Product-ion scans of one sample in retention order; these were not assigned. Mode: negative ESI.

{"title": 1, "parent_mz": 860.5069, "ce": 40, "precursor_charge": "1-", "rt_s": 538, "peaks": {"78.9579": 6, "87.0799": 4, "112.9844": 7, "166.1423": 4, "227.2010": 34, "244.0505": 4, "267.2327": 100, "395.2205": 13, "464.2779": 54, "550.5176": 4}}

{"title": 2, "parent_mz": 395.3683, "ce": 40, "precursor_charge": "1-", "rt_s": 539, "peaks": {"78.9577": 2, "110.9840": 2, "185.0209": 3, "227.2015": 100, "228.2045": 6}}

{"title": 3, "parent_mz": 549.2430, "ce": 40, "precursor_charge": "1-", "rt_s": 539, "peaks": {"61.9871": 21, "78.9578": 20, "84.1008": 5, "115.9194": 24, "130.9431": 15, "152.9948": 18, "253.2172": 100, "267.2330": 54, "304.8477": 6, "404.0098": 6, "464.2798": 20, "481.2563": 69}}

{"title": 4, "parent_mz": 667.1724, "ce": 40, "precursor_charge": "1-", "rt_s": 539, "peaks": {"112.9841": 46, "170.8396": 11, "178.0918": 10, "210.0193": 11, "220.1766": 49, "220.2032": 24, "227.2010": 100, "267.2329": 65, "395.2200": 17, "424.2301": 11, "463.2065": 58, "464.2791": 30, "477.8379": 11, "532.2655": 12}}

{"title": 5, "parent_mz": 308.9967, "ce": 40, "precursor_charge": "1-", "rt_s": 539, "peaks": {"91.0896": 22, "96.9587": 100, "101.1145": 21, "104.9526": 92, "204.9884": 76, "224.9947": 58, "240.9876": 51, "299.3391": 28, "308.9955": 71}}

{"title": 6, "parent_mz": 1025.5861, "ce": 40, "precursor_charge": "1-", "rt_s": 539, "peaks": {"78.9577": 84, "96.0747": 5, "96.9684": 6, "152.9948": 100, "184.1287": 5, "224.0777": 5, "224.8498": 10, "253.2182": 6, "267.2325": 47, "435.6689": 7, "560.2963": 28, "587.5064": 5, "972.2613": 6, "1025.5913": 20}}

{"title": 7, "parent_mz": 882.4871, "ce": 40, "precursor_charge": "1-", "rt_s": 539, "peaks": {"78.9577": 9, "219.0852": 7, "219.1060": 10, "219.1263": 7, "227.2010": 65, "267.2327": 100, "268.2352": 3, "395.2204": 22, "464.2779": 45, "882.4894": 10}}

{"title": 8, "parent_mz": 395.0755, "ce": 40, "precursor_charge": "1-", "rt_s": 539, "peaks": {"78.9579": 3, "110.9840": 2, "185.0213": 3, "227.2015": 100, "228.2057": 2}}

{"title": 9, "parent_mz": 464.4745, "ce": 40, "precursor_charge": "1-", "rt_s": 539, "peaks": {"78.9578": 4, "214.0478": 2, "267.2334": 100, "268.2362": 8}}

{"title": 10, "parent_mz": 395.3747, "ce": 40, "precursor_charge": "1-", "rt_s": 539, "peaks": {"78.9577": 2, "110.9837": 2, "185.0211": 2, "227.2014": 100, "228.2045": 5}}

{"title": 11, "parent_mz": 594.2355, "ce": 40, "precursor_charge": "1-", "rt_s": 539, "peaks": {"59.9342": 15, "78.9579": 100, "136.9302": 19, "140.0114": 19, "152.9954": 20, "164.9265": 64, "196.0377": 47, "217.7639": 27, "217.8005": 76, "224.8515": 25, "224.8740": 21, "298.0022": 75, "387.1640": 55, "548.2311": 77}}

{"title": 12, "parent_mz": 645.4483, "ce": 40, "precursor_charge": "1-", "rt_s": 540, "peaks": {"78.9577": 28, "114.8728": 11, "133.8671": 10, "220.9165": 39, "220.9380": 19, "227.2020": 42, "229.2199": 11, "267.2331": 100, "556.1510": 12, "645.4542": 13}}

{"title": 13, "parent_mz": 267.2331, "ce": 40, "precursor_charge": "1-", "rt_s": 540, "peaks": {"218.2289": 2, "267.2334": 100}}

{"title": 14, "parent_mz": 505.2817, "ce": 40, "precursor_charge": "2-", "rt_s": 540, "peaks": {"77.6933": 5, "78.9580": 26, "90.3565": 6, "116.6931": 7, "152.9947": 56, "153.6289": 6, "218.4752": 16, "218.5019": 43, "253.2172": 75, "254.2205": 11, "267.2328": 100, "505.2795": 74, "743.3385": 9, "757.3383": 7}}

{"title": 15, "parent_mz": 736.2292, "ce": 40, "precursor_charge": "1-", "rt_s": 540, "peaks": {"112.9844": 33, "180.9739": 3, "218.1335": 38, "267.2328": 100, "464.2784": 35, "532.2641": 33, "585.8763": 4, "600.2493": 3}}

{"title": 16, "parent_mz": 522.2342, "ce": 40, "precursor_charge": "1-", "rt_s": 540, "peaks": {"78.9579": 14, "112.9842": 6, "152.9951": 19, "218.1094": 11, "218.1490": 9, "219.0873": 3, "219.1069": 10, "219.1276": 5, "267.2328": 100, "267.2654": 5, "268.2362": 4, "421.2362": 4, "464.2791": 25, "522.2325": 24}}

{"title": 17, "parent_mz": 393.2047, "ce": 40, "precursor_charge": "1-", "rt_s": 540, "peaks": {"78.9580": 10, "110.9839": 6, "154.9435": 5, "167.0100": 10, "219.1049": 20, "219.1474": 10, "224.8470": 8, "224.8682": 10, "225.1856": 100, "352.9851": 9, "391.3088": 7, "393.2063": 17}}

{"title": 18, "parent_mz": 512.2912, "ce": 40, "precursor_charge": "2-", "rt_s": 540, "peaks": {"78.9580": 11, "111.8134": 7, "116.4351": 6, "152.9951": 34, "203.3378": 6, "218.1400": 7, "218.1743": 26, "224.8445": 7, "253.2168": 10, "267.2331": 100, "268.2364": 7, "512.2875": 43, "603.3423": 7, "757.3443": 9}}

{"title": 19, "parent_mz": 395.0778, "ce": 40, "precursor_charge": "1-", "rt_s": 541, "peaks": {"78.9578": 2, "185.0209": 2, "227.2015": 100}}

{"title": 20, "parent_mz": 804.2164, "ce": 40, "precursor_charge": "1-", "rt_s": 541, "peaks": {"78.9579": 13, "81.0092": 8, "81.8744": 8, "112.9843": 41, "152.9942": 10, "180.9735": 7, "211.1147": 8, "267.2335": 100, "276.0283": 9, "464.2823": 25, "532.2671": 33, "615.4046": 8, "638.3784": 8, "638.5095": 8}}

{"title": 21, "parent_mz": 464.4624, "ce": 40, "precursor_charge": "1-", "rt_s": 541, "peaks": {"78.9578": 4, "214.0478": 2, "267.2332": 100, "268.2361": 6}}

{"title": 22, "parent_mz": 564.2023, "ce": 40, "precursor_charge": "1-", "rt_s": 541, "peaks": {"78.9578": 100, "99.9245": 16, "114.9481": 11, "115.9194": 14, "141.9590": 19, "152.9948": 79, "178.8832": 19, "179.8913": 29, "180.8997": 10, "196.8941": 35, "235.9172": 11, "267.2328": 39, "528.1811": 13, "564.2034": 97}}

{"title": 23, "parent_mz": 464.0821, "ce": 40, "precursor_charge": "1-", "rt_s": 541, "peaks": {"214.0481": 2, "267.2332": 100}}

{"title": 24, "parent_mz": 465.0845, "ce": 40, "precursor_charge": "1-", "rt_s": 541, "peaks": {"78.9578": 3, "214.0479": 2, "267.2337": 100, "268.2365": 41}}

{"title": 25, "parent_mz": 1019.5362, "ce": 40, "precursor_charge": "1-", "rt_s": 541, "peaks": {"78.9578": 5, "140.0113": 2, "218.1796": 7, "218.2062": 4, "267.2329": 100, "268.2361": 6, "464.2778": 44, "532.2612": 6, "951.5474": 11}}

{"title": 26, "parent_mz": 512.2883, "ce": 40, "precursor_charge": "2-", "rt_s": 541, "peaks": {"78.9579": 19, "152.9949": 40, "218.1785": 26, "218.2153": 8, "224.8584": 9, "253.2178": 11, "267.2331": 100, "268.2351": 7, "280.1026": 7, "335.9753": 7, "411.3214": 7, "453.2076": 7, "512.2904": 49, "757.3484": 8}}

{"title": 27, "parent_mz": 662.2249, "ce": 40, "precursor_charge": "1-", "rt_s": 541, "peaks": {"78.9579": 93, "94.0588": 19, "164.9261": 40, "174.9550": 24, "196.0376": 60, "253.2148": 20, "254.2200": 31, "255.2204": 35, "325.9951": 22, "387.1634": 41, "451.3094": 22, "548.2294": 100, "575.4327": 22, "616.2270": 25}}

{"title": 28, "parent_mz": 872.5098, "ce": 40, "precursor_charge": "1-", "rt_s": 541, "peaks": {"78.9578": 56, "84.9579": 6, "112.9842": 32, "152.9946": 100, "180.9715": 8, "221.8441": 25, "267.2325": 94, "407.2211": 41, "464.2762": 38, "478.5096": 7, "532.2644": 20}}

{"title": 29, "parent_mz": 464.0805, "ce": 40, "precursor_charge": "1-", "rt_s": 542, "peaks": {"78.9578": 3, "267.2331": 100}}

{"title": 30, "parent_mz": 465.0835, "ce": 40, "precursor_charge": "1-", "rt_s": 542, "peaks": {"78.9578": 4, "214.0481": 3, "267.2333": 100, "268.2364": 47}}

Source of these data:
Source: Edwardsiella tarda
Acquired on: Agilent 6470A
Run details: treatment: exogenous L-arginine; time: 5 h; medium: M9 minimal medium; strain: ATCC 15947; material: Bacterial cells; chromatography: Normal phase; Agilent ZORBAX Eclipse Plus C18 (100 x 2.1 mm, 3.5 µm)
Data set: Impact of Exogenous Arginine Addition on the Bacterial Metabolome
